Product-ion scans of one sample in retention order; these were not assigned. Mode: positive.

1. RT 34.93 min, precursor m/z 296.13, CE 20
87.05(9999)

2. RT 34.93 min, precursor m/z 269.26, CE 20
251.99(2350), 250.99(9999), 241.99(4787), 223.98(5893), 196.97(991)

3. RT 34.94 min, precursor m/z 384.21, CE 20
132.11(9999)

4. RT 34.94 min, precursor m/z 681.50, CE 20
665.47(1535), 664.47(4721), 663.46(9999), 608.40(888), 607.40(2541)

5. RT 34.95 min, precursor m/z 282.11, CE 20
282.11(9999), 73.03(6591)

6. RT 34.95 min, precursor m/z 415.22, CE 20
119.09(9999)

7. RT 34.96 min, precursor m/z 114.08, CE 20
114.07(9999), 70.07(7006)

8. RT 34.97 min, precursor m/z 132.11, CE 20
86.10(9999)

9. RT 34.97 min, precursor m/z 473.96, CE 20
473.96(9237), 464.96(9999)

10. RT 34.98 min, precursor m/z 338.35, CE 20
338.35(9999), 90.06(7685)

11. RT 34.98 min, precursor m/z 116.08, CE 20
114.07(1712), 72.08(9999), 70.07(4177)

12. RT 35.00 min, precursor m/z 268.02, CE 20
251.99(3923), 250.99(9999), 241.99(4887), 223.98(5732), 98.99(1576)

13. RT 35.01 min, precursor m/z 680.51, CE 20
665.46(1540), 664.46(4729), 663.46(9999), 607.40(2428)

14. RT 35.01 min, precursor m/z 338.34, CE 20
338.35(9999), 90.06(8207)

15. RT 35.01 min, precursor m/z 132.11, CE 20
89.08(2143), 86.10(9999)

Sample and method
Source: Homo sapiens
MS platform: Bruker Impact II QqTOF
Material: serum
Method: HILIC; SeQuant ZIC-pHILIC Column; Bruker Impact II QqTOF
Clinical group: compensated NAFLD-related cirrhosis
Sample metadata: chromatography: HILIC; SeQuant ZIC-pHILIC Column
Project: Cirrhosis-related metabolomics study
Repository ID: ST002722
